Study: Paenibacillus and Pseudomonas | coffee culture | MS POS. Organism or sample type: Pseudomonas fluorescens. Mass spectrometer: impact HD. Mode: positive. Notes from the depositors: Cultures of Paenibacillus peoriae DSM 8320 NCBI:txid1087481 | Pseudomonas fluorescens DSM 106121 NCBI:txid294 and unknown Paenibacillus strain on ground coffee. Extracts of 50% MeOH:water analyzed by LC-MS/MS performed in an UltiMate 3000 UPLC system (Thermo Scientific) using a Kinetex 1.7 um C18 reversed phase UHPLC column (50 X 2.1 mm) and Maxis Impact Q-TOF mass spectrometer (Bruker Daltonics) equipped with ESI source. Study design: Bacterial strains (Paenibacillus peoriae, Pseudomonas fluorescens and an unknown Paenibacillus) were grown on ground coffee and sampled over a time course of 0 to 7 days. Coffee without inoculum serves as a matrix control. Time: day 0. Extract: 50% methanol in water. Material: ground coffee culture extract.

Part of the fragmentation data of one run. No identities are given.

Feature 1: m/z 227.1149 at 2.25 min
227.1143,24.8
209.1023,24.2
191.0898,61.4
165.0706,20.1
163.0907,85.7
161.0741,36.4
149.0721,100.0
148.0642,34.5
137.0703,94.1
136.0629,62.9

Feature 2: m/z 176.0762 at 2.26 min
176.0764,100.0
174.0610,15.1
148.0406,17.9
147.0331,18.8
134.0227,91.6
133.0141,20.1
132.0427,25.9
120.0408,92.4
108.0019,31.6
107.0295,19.8

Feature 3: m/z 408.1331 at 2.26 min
406.1783,11.7
406.1505,9.2
320.0920,17.0
241.0545,53.0
232.0492,32.0
223.0431,4.5
217.0453,7.0
196.0630,10.8
195.0599,100.0
151.0526,5.7

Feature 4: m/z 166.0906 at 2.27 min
166.0930,29.0
164.0753,30.3
150.0546,18.1
148.0403,25.6
136.0376,33.0
123.0287,31.3
122.0443,30.6
121.0368,24.5
95.9991,100.0
94.0193,20.3

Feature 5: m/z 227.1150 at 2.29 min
227.1161,37.2
215.0682,22.9
209.1022,22.0
191.0892,71.7
163.0907,99.9
161.0750,44.7
149.0723,99.2
148.0638,29.7
137.0700,100.0
136.0625,60.7

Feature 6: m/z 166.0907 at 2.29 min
166.0912,29.8
164.0735,30.3
148.0411,26.8
136.0395,34.4
124.0370,26.2
123.0279,67.3
122.0445,22.7
122.0197,22.9
95.9994,100.0
94.0185,26.1

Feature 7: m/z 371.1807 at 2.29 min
208.0712,13.0
197.1007,42.5
195.0597,55.9
177.0239,39.1
163.0063,13.3
147.0417,18.0
147.0091,100.0
144.9928,29.3
129.0275,16.8
86.0485,17.2

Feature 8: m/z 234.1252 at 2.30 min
234.1261,82.9
232.1098,61.4
232.0738,100.0
189.0489,34.6
188.0781,33.6
188.0411,33.8
174.0621,33.7
160.0423,39.3
122.0203,58.0
108.0014,44.3

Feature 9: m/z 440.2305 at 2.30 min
438.1957,7.4
438.1653,10.2
437.1868,2.8
197.0999,2.8
196.0628,15.3
195.0597,100.0
155.0491,10.2
138.0289,4.6
127.0480,7.2
110.0270,2.8

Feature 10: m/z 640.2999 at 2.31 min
638.2645,44.0
637.2584,35.6
446.1769,11.9
275.1165,22.6
257.1048,20.4
218.0870,31.7
196.0643,12.6
195.0591,100.0
163.0062,37.3
131.0439,22.5

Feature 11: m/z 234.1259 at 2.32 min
234.1258,85.0
232.1087,68.4
232.0743,100.0
216.0759,47.9
190.0580,54.3
188.0780,53.4
188.0413,45.7
160.0428,62.5
122.0202,98.5
108.0025,48.0

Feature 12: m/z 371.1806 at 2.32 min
208.0720,11.7
197.1013,60.5
195.0601,100.0
177.0242,27.2
147.0416,31.1
147.0096,98.1
144.9927,16.0
129.0272,17.0
90.0084,16.4
86.0489,22.3

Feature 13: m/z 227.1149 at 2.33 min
227.1146,36.7
215.0690,29.0
215.0329,100.0
191.0907,29.2
172.0423,25.2
163.0911,50.7
149.0721,54.0
137.0698,60.4
136.0648,32.6
120.0411,24.8

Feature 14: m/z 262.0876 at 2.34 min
262.0881,57.9
260.1084,100.0
260.0716,50.5
216.0768,36.4
202.0582,32.8
160.0435,40.2
152.0361,56.5
120.0406,34.8
108.0022,47.4
98.9307,53.7

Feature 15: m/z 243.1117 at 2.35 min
229.0856,52.1
214.0610,77.3
187.0663,24.8
186.0621,59.2
184.0460,17.2
158.0615,19.9
108.0023,19.2
107.0305,16.6
86.0489,73.2
83.9961,100.0

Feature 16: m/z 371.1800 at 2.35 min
208.0716,11.8
197.1006,27.1
195.0600,78.2
177.0714,13.2
177.0236,14.1
148.0124,13.9
147.0417,12.1
147.0090,100.0
129.0259,11.9
86.0494,13.3

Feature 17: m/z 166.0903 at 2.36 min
166.0907,51.5
164.0369,76.8
151.0650,22.8
149.0741,27.2
146.0235,32.3
136.0390,30.6
126.9881,32.0
123.0288,48.4
122.0436,28.5
95.9991,100.0

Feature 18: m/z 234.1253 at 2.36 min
234.1271,47.3
232.1104,100.0
232.0739,82.3
190.0570,41.6
172.0440,46.3
162.0589,50.0
161.0512,56.3
160.0422,64.4
148.0398,69.2
122.0202,56.1

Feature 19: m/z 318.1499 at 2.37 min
316.1404,95.2
316.1037,87.2
300.1524,28.4
300.1066,24.8
298.0933,20.2
288.0676,54.7
270.0923,18.6
246.0545,100.0
195.0591,30.5
178.0198,35.8

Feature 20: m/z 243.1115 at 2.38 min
230.0589,33.2
229.0861,90.2
214.0599,100.0
187.0697,29.6
186.0621,84.1
185.0794,28.5
184.0464,28.1
158.0627,38.3
86.0488,54.9
83.9964,88.1

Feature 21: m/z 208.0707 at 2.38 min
208.0707,93.4
206.0905,16.0
162.0587,33.6
160.0422,18.4
148.0406,12.9
147.0319,17.3
146.0243,19.7
134.0221,17.2
123.0254,13.5
122.0205,100.0

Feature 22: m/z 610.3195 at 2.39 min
610.3189,79.5
553.2930,27.8
456.2371,42.4
325.1362,20.0
286.1580,45.2
268.1087,23.9
195.0598,100.0
155.0479,71.3
127.0480,81.4
70.0123,17.0

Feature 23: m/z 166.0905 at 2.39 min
166.0906,30.4
164.0385,100.0
148.0403,21.4
146.0248,33.2
136.0379,38.1
126.9873,32.8
123.0288,24.5
121.0120,29.7
120.0047,49.2
95.9994,47.2

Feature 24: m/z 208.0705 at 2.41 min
208.0710,89.2
162.0592,27.5
160.0437,11.5
152.0352,14.9
151.0288,17.2
147.0320,16.7
146.0246,15.6
134.0222,17.5
123.0253,11.4
122.0203,100.0

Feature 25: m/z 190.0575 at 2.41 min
190.0580,91.7
188.0784,100.0
162.0223,28.7
160.0425,17.4
147.0320,17.0
146.0253,17.8
144.0452,75.7
122.0205,28.5
109.0099,24.5
107.0298,26.3

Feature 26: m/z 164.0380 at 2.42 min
164.0381,100.0
162.0222,40.2
146.0249,65.9
136.0387,51.4
134.0225,64.3
133.0143,24.6
126.9888,25.2
122.0201,26.2
120.0045,36.3
95.9996,26.2

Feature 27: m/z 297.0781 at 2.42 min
252.0906,94.3
228.0648,65.6
178.0567,82.2
148.0386,74.3
147.0562,86.5
136.0382,100.0
134.0229,71.0
122.0212,77.2
106.0217,73.4
80.9848,93.6

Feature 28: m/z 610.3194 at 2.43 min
610.3168,48.6
608.2289,41.0
607.2946,27.7
607.2347,25.7
286.1579,21.4
195.0593,100.0
163.0060,50.7
155.0474,49.2
127.0478,42.0
110.0291,19.3

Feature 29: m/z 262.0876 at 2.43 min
262.0867,40.5
260.1080,100.0
260.0715,44.7
244.0737,25.5
187.0667,27.9
174.0610,29.6
152.0362,31.5
150.0580,32.1
120.0407,51.3
98.9310,28.3

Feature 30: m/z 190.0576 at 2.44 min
190.0580,63.7
188.0786,100.0
148.0403,26.5
147.0323,38.4
146.0258,45.8
144.0454,78.5
133.0144,35.9
122.0197,23.6
108.0018,27.5
107.0302,22.0

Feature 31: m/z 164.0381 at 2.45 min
164.0384,100.0
162.0220,30.3
149.0128,25.2
146.0250,87.9
136.0382,70.7
134.0226,73.8
122.0196,20.5
120.0046,24.1
108.0019,25.3
95.9989,22.5

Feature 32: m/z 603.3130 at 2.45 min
603.3139,23.8
407.1854,8.8
261.1039,5.9
245.1100,13.7
244.1072,100.0
233.1054,7.2
197.1010,20.1
169.1019,14.8
147.0411,15.7
136.0387,9.6

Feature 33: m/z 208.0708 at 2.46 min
208.0716,87.6
206.0913,25.5
165.0809,28.3
162.0580,32.8
150.0568,42.9
147.0587,26.6
146.0242,28.4
136.0384,26.7
134.0224,40.8
122.0207,100.0

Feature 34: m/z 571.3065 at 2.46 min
569.2206,40.8
568.2221,40.2
244.1082,33.1
243.1105,25.4
230.0899,100.0
215.1145,47.9
195.0605,55.1
163.0077,41.9
155.0476,51.6
127.0488,26.8

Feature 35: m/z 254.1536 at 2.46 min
254.1552,100.0
252.1367,91.5
240.0741,57.5
163.0071,71.9
152.0728,61.4
151.0411,54.2
148.0409,69.4
122.0213,61.9
98.0514,78.8
96.0356,84.7

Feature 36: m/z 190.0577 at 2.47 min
190.0582,37.1
188.0788,100.0
165.0219,31.0
148.0398,22.4
147.0320,33.9
146.0248,40.3
144.0455,84.7
133.0152,29.2
108.0027,20.7
107.0301,26.2

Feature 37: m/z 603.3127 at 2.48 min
603.3125,23.5
601.2413,9.4
407.1846,10.0
245.1099,15.1
244.1079,100.0
233.1052,8.4
197.1018,21.9
169.1015,14.9
163.0063,9.6
147.0416,16.8

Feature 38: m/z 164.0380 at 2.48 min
164.0391,45.8
147.0570,20.5
146.0255,35.6
136.0382,25.2
134.0225,35.0
122.0441,91.7
122.0208,32.1
121.0365,100.0
108.0259,28.9
88.9916,19.9

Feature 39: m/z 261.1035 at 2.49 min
261.1064,60.0
259.1252,66.1
259.0901,42.3
244.0760,43.2
216.0756,54.7
215.0932,40.6
202.0605,40.2
152.0369,41.2
150.0568,45.8
120.0402,100.0

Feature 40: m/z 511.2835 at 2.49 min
511.2828,18.2
509.2372,21.2
509.2016,22.7
508.2197,27.9
244.1077,35.4
195.0598,28.6
187.0795,47.5
163.0067,50.2
155.0486,100.0
127.0480,74.5

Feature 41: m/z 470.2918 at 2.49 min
468.1669,50.9
357.2006,39.8
260.1413,31.1
211.1187,55.1
195.0593,55.2
183.1197,100.0
163.0066,85.2
160.0425,26.7
147.0408,61.5
110.0290,27.1

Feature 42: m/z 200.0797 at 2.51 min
200.0804,9.7
106.0307,6.1
105.0268,100.0
105.0022,3.8
103.0109,19.6
98.9304,2.6
95.9998,2.7
79.0050,12.2

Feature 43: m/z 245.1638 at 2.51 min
243.0928,28.9
229.0839,32.9
214.0609,34.6
186.0618,27.3
150.0564,25.6
122.0570,33.1
122.0202,89.5
108.0017,100.0
86.0486,45.5
83.9962,36.5

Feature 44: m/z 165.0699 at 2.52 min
165.0704,27.8
148.0406,13.1
132.0302,15.5
122.0439,100.0
122.0190,14.1
121.0357,92.9
108.0266,25.9
107.0279,24.0
95.9995,14.2
88.9916,14.8

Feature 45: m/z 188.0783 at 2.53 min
188.0786,100.0
172.0435,10.8
161.0511,16.1
160.0430,12.3
147.0323,10.8
145.0501,11.6
144.0454,64.1
132.0430,14.9
107.0303,23.3
95.0032,11.8

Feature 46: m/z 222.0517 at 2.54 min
220.0724,11.1
176.0407,61.8
174.0611,12.6
158.0268,17.2
148.0408,100.0
146.0243,17.8
144.0452,14.8
134.0219,24.3
133.0144,55.7
122.0208,17.2

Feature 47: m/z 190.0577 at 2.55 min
190.0580,44.3
188.0782,100.0
162.0585,23.7
161.0506,35.1
147.0328,33.8
146.0254,22.4
144.0454,85.9
132.0429,23.0
122.0199,29.5
107.0302,24.2

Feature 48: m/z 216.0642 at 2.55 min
214.0604,59.0
200.0437,49.7
173.0512,50.0
172.0440,74.7
160.0427,49.6
148.0329,44.3
144.0451,51.6
123.0173,42.2
109.0086,47.5
80.9848,100.0

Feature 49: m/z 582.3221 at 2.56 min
582.3233,45.5
580.2333,40.2
329.1677,39.7
272.1418,37.0
254.1285,30.9
195.0597,22.7
169.1012,23.9
163.0065,23.2
155.0479,100.0
127.0480,47.7

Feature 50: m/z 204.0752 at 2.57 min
204.0759,100.0
202.0951,48.8
187.0694,28.2
161.0497,40.0
160.0419,72.5
147.0324,35.1
136.0395,29.3
123.0277,24.5
122.0200,49.6
94.0198,26.3

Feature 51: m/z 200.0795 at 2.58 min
200.0796,31.7
198.0646,10.5
187.0692,20.3
174.0599,7.2
116.9450,7.4
106.0275,7.5
105.0267,100.0
103.0106,15.7
98.9313,16.7
79.0046,12.0

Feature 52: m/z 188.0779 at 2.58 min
188.0785,100.0
173.0509,9.6
172.0441,11.8
160.0423,12.4
147.0322,12.4
146.0253,11.4
145.0515,12.3
144.0451,60.8
132.0429,11.9
107.0303,17.7

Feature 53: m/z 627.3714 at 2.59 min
627.3695,62.8
411.2513,84.1
318.1509,55.8
312.1758,62.9
244.1078,64.9
217.0933,100.0
211.1178,43.8
197.1012,67.1
183.1200,29.5
169.1022,27.8

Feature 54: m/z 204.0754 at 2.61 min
204.0755,100.0
202.0959,57.0
202.0599,39.2
161.0491,33.1
160.0424,62.8
147.0322,31.1
146.0246,32.0
136.0391,43.8
122.0202,33.6
120.0403,35.2

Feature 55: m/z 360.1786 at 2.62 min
358.1541,100.0
358.1183,45.7
340.1387,16.1
263.1191,55.3
219.1267,21.1
178.0552,12.6
164.0398,13.0
120.0402,17.3
110.0272,13.7
70.0134,23.5

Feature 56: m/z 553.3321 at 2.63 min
553.3330,10.3
310.1971,4.5
245.1105,13.0
244.1074,100.0
227.0783,4.7
212.1210,3.8
211.1185,26.5
183.1199,15.8
147.0412,18.5
70.0133,4.7

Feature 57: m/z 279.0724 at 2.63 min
221.0557,16.2
213.0881,18.6
204.0175,48.6
186.0038,17.2
155.9778,46.8
124.0475,100.0
120.0401,27.9
108.0019,64.1
92.0032,17.6
86.0490,13.5

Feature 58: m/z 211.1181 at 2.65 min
211.1183,43.5
183.1198,22.6
164.0386,17.3
154.0397,100.0
138.0908,30.7
136.0641,27.2
121.0439,19.8
98.0155,27.3
86.0491,22.9
70.0130,31.4

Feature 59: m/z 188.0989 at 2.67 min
186.0625,27.8
147.0320,39.3
145.0492,26.3
144.0454,100.0
125.0574,26.5
122.0202,66.7
107.0414,30.9
91.0083,22.2
83.0371,38.2
79.0050,28.8

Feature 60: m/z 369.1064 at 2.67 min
367.1545,3.0
178.0280,10.6
177.0242,100.0
163.0065,7.3
149.0249,9.0
145.9961,5.4
144.9930,54.1
116.9927,8.4

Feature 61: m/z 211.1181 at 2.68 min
211.1188,100.0
183.1201,28.1
166.0911,16.6
154.0398,71.1
138.0910,59.5
137.0701,30.1
136.0625,28.1
114.0502,60.5
71.9929,19.1
70.0133,64.0

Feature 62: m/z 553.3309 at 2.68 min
553.3268,19.0
551.3240,15.2
342.2009,17.6
244.1071,100.0
229.1062,44.9
211.1176,35.3
183.1192,18.9
166.0667,26.2
163.0071,16.6
147.0419,21.2

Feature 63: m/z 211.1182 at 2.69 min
211.1181,100.0
183.1196,32.7
166.0901,17.2
154.0395,75.2
138.0911,69.8
137.0698,13.5
114.0498,75.8
98.0154,13.4
71.9935,19.8
70.0134,92.8

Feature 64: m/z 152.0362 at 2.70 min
152.0362,14.5
134.0224,100.0
133.0144,70.5
122.0195,8.4
117.0160,24.4
116.0087,8.9
106.0220,49.4
105.0126,6.9
95.9989,35.2
79.0048,19.3

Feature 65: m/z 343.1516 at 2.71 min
343.1525,100.0
341.1399,86.0
326.1255,23.6
194.0876,30.2
177.0243,53.9
166.0577,23.2
146.0246,96.7
144.9923,24.6
120.0405,76.8
95.9993,79.5

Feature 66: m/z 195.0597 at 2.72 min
195.0606,27.6
149.0726,14.6
139.0330,5.8
138.0295,100.0
123.0520,4.2
123.0029,11.7
110.0288,21.7
108.9983,3.7
107.0297,3.2
83.0124,5.2

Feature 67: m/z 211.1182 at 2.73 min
211.1188,100.0
183.1199,34.5
167.0387,10.4
155.1210,11.7
154.0395,59.2
153.0300,12.1
138.0911,68.9
114.0499,43.1
98.0157,43.9
70.0133,58.5

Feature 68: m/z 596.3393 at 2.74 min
596.3397,54.2
594.2368,58.9
593.2429,34.8
329.1674,46.8
272.1428,57.5
254.1304,29.8
214.0832,39.8
163.0056,38.6
155.0476,100.0
127.0477,43.4

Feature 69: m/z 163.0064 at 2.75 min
149.0111,24.0
147.0334,23.7
146.0248,40.1
134.0224,100.0
133.0146,47.5
122.0203,42.2
120.0408,42.5
107.0300,59.3
106.0230,30.4
88.9917,48.7

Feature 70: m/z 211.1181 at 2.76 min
211.1194,82.2
183.1194,28.7
161.0742,100.0
154.0390,62.9
149.0721,55.3
138.0908,73.8
114.0510,56.1
105.0265,40.6
98.0158,48.3
70.0133,52.3

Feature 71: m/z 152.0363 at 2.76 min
152.0370,17.8
135.0271,16.6
134.0222,100.0
133.0150,72.6
117.0164,19.1
110.0174,30.8
109.0101,15.6
106.0224,46.6
95.9994,32.1
82.9643,17.2

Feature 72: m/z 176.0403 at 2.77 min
176.0403,100.0
160.0656,20.4
148.0398,24.9
147.0320,38.7
146.0242,40.5
134.0222,61.3
133.0142,33.2
132.0432,24.8
120.0404,49.9
118.0248,18.4

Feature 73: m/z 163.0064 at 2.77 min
149.0485,25.2
148.0394,21.8
146.0487,30.5
134.0218,100.0
133.0387,20.6
133.0139,49.6
120.0403,22.7
107.0297,62.6
92.0038,21.6
88.9923,25.7

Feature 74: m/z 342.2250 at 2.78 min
340.1426,100.0
340.1074,55.0
284.1073,17.7
229.1313,63.9
176.0397,21.8
146.0245,30.3
120.0405,36.2
114.0133,21.6
86.0487,20.1
70.0132,25.0

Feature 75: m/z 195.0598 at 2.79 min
195.0597,34.3
149.0721,3.8
139.0326,4.9
138.0294,100.0
136.0751,2.2
123.0027,13.9
110.0293,23.3
108.9979,3.4
95.0038,5.5
83.0121,6.8

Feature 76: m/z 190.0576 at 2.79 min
190.0584,100.0
162.0583,23.8
162.0228,20.7
148.0403,31.7
147.0326,74.1
146.0246,39.1
144.0455,18.9
133.0141,18.3
108.0019,36.9
95.0040,16.8

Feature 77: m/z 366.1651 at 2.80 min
366.1630,12.9
364.1507,6.4
205.1037,5.7
204.0977,55.6
190.0584,2.9
163.0067,11.6
149.0297,3.6
148.0269,49.3
137.0274,6.7
136.0249,100.0

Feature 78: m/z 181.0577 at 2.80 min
181.0570,39.4
168.0370,47.8
163.0906,83.2
162.0588,43.4
148.0659,32.5
136.0615,40.6
135.0549,73.1
133.0380,44.5
121.0365,75.8
115.0133,100.0

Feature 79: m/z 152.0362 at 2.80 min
152.0353,27.8
150.0580,24.2
134.0223,100.0
133.0142,48.5
122.0208,21.7
117.0158,25.1
106.0214,40.5
95.9998,29.5
80.9837,15.6
79.0063,14.8

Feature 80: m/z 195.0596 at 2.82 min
195.0599,31.4
177.0247,2.5
149.0731,3.4
149.0244,2.6
139.0327,7.2
138.0296,100.0
123.0030,11.9
110.0293,21.1
108.9975,3.2
83.0119,5.2

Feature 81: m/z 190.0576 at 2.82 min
190.0582,100.0
188.0418,8.9
148.0404,18.6
147.0321,24.5
146.0248,49.9
133.0153,19.5
109.0096,14.6
108.0017,37.6
96.0003,8.9
95.0037,30.8

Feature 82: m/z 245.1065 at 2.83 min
245.1077,29.7
229.0496,50.1
188.0413,40.9
172.0810,21.9
160.0438,22.6
159.0587,50.5
154.0398,100.0
146.0249,48.7
132.0426,24.8
120.0407,60.1

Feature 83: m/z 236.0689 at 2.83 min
190.0582,88.9
172.0446,25.4
162.0591,64.9
149.0112,32.2
148.0402,32.2
148.0047,100.0
147.0326,38.7
146.0251,15.5
133.0146,19.6
120.0042,33.3

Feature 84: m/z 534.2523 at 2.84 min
532.2121,39.0
531.2070,13.3
295.1487,14.8
274.0897,14.2
240.0757,20.3
220.1205,22.7
190.0589,15.7
163.0071,14.3
136.0386,100.0
129.0273,15.0

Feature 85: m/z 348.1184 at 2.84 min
346.1853,59.1
346.1522,100.0
218.0937,27.1
216.0633,96.3
177.0245,97.0
176.0397,28.6
154.0868,26.8
148.0269,69.4
144.9923,29.8
137.0238,27.0

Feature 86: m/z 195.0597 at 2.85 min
195.0600,28.1
149.0724,11.1
139.0330,6.5
138.0296,100.0
134.0455,2.2
123.0031,12.8
110.0293,21.7
108.9977,2.8
83.0120,5.8

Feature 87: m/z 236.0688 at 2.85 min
190.0576,72.1
172.0446,21.1
162.0586,51.0
149.0110,26.1
148.0402,31.5
148.0045,100.0
147.0327,34.5
146.0244,14.1
122.0202,14.9
120.0045,27.1

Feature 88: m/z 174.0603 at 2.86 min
174.0603,100.0
134.0224,16.9
133.0147,11.1
132.0429,26.8
131.0329,18.7
130.0273,71.0
120.0413,16.8
117.0164,11.8
95.0034,28.6
93.0110,15.9

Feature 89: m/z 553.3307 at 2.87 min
551.2476,30.0
551.2121,31.2
343.1850,36.2
267.1290,49.8
230.0898,76.1
229.1314,67.8
212.0772,42.6
211.1176,25.4
184.0782,100.0
86.0489,31.5

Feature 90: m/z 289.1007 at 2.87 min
289.1023,42.5
287.1559,26.4
287.1251,33.0
244.0760,23.0
243.0926,23.3
230.0804,47.6
229.0736,100.0
228.0789,27.1
202.0600,20.1
160.0431,19.9

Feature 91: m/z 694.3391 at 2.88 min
694.3390,67.1
676.3239,15.8
353.1693,27.6
342.1441,23.1
240.0752,31.0
159.0587,100.0
156.0432,71.4
155.0590,61.6
110.0292,68.6
86.0488,15.1

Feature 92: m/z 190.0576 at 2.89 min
190.0581,100.0
164.0390,19.8
162.0588,27.3
148.0403,33.5
147.0317,47.1
146.0249,68.2
144.0450,19.9
133.0163,27.6
108.0021,34.0
95.0041,22.0

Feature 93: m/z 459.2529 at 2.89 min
457.1951,16.5
456.1910,13.3
361.1846,20.6
360.1800,64.5
264.1232,18.3
263.1188,100.0
197.1011,23.2
169.1021,28.6
126.0165,13.4
70.0134,21.8

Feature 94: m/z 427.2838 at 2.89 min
425.2433,23.8
425.1677,51.6
328.2088,41.9
267.1306,40.4
211.1188,51.5
197.1016,48.8
190.0579,24.5
183.1202,100.0
169.1018,42.9
70.0128,25.3

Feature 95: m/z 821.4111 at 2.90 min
821.4103,95.2
482.2186,41.4
481.2328,36.7
369.1316,100.0
368.1466,75.9
342.1426,40.6
240.0743,41.5
156.0430,62.1
155.0593,76.1
110.0288,56.5

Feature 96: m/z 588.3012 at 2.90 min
588.3011,34.5
586.2280,31.3
585.2524,21.9
326.1560,53.2
263.1197,100.0
209.0659,20.7
197.1005,68.0
169.1021,81.7
166.0553,31.5
70.0141,22.1

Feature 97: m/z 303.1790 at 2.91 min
301.1401,38.3
285.1686,42.7
211.1232,100.0
183.0879,38.8
169.0698,37.1
157.0675,36.8
155.0522,43.8
131.0473,83.7
119.0455,55.7
105.0262,39.5

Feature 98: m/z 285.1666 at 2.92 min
283.1263,100.0
283.0936,61.8
268.1020,70.0
239.1564,66.0
211.1223,58.6
197.1056,45.8
183.0872,89.7
145.0660,58.1
131.0473,57.9
105.0263,45.9

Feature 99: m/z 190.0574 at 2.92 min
190.0578,100.0
172.0439,19.7
170.0292,19.0
162.0585,23.6
160.0434,30.2
148.0402,27.4
147.0324,44.0
146.0246,45.5
133.0151,34.2
108.0017,21.4

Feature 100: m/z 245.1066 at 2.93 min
245.1080,36.2
229.0485,34.0
202.0591,71.9
160.0420,56.3
159.0346,35.1
158.0638,39.7
154.0392,89.4
120.0407,100.0
111.9982,35.9
98.0156,32.1

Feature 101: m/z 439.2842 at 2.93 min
437.2050,14.0
437.1693,14.1
327.1963,17.9
326.1930,70.5
230.1344,14.7
229.1312,100.0
211.1185,18.1
183.1198,21.2
120.0409,15.3
70.0129,16.0

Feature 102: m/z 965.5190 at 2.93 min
963.4425,16.0
962.4664,10.7
962.3857,12.3
962.3288,13.3
565.2784,10.1
304.1841,9.4
303.1791,51.8
286.1687,17.5
285.1679,100.0
211.1435,10.2

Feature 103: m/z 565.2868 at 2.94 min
565.2872,50.2
548.2599,9.9
520.2640,20.8
341.1582,8.6
324.1308,12.4
296.1334,12.0
160.0625,8.7
159.0588,82.3
155.0591,58.4
110.0292,100.0

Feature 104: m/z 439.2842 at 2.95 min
437.1997,18.5
437.1717,17.9
327.1969,14.4
326.1933,68.9
229.1316,100.0
211.1188,21.4
183.1195,15.9
120.0409,19.5
86.0489,15.8
70.0134,18.1

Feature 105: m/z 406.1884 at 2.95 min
404.1611,41.1
247.0860,42.3
231.1009,18.6
202.0596,20.4
152.0726,30.0
149.0325,21.2
136.0383,100.0
120.0401,31.2
86.0487,25.2
83.9961,16.6

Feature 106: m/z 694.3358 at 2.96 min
694.3374,96.8
692.2679,31.8
691.3337,28.7
691.2524,22.5
240.0740,19.4
163.0075,28.2
159.0591,100.0
156.0431,59.0
155.0589,84.6
110.0289,88.6

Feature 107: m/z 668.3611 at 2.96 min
666.3255,49.6
666.2512,58.5
665.3059,33.3
665.2603,33.8
440.2460,39.8
408.1669,53.4
229.1304,100.0
227.0794,39.7
212.0780,96.1
163.0065,28.2

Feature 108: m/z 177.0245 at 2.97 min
160.0423,38.1
150.0572,32.5
150.0201,28.1
148.0409,100.0
147.0557,26.7
146.0257,24.4
134.0217,65.8
133.0145,73.9
121.0369,21.8
120.0410,35.0

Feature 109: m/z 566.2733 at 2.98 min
566.2726,35.2
520.2636,11.6
342.1438,13.4
325.1156,12.0
197.1010,8.8
160.0617,9.9
159.0587,100.0
156.0433,95.6
155.0591,29.6
110.0293,84.9

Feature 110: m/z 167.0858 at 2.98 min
167.0860,11.9
152.0601,28.6
148.0404,12.5
138.0419,78.6
137.0341,100.0
133.0155,11.7
124.0250,10.2
109.0335,39.8
109.0098,10.6
95.0161,8.4

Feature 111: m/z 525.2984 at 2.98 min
525.2974,26.3
523.2003,17.0
522.2048,17.9
522.1767,16.0
228.0922,14.2
227.0900,98.7
214.0823,15.2
158.0840,15.3
110.0289,100.0
86.0493,35.1

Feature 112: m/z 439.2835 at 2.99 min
437.2019,32.6
437.1669,36.7
327.1976,17.6
326.1928,84.2
229.1311,100.0
211.1184,58.9
183.1204,54.7
120.0411,17.9
86.0483,27.6
70.0131,20.0

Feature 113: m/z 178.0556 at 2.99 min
176.0771,62.0
176.0403,65.5
150.0195,79.8
148.0412,100.0
147.0328,65.3
146.0251,72.7
136.0625,79.7
134.0216,94.9
133.0147,78.9
120.0414,66.8

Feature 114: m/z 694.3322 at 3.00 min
694.3351,83.4
692.3285,31.6
692.2732,38.7
691.3417,29.9
691.2842,24.8
240.0760,23.0
159.0588,100.0
156.0437,67.8
155.0588,56.4
110.0295,67.2

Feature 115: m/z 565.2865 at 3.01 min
565.2881,30.3
520.2629,13.5
342.1428,8.4
324.1315,8.2
197.1024,8.2
160.0618,8.9
159.0585,100.0
156.0432,74.8
155.0590,38.5
110.0292,81.1

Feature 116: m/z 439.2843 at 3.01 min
437.1713,15.1
326.1950,27.6
229.1315,49.7
212.1224,11.0
211.1181,89.3
184.1226,11.3
183.1199,100.0
116.0300,20.0
86.0489,14.7
70.0135,19.1

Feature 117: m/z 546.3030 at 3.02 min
546.3039,100.0
544.2117,8.9
543.2040,3.7
385.2480,6.7
384.2430,20.0
367.2350,7.5
366.2319,27.3
313.1657,4.8
195.0600,19.8
163.0061,4.3

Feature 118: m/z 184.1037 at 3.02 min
182.0575,100.0
169.0207,95.9
159.0343,51.9
156.0473,77.7
154.0338,79.2
141.0203,88.4
140.0083,79.8
139.0024,97.3
112.0054,83.4
111.0031,54.9
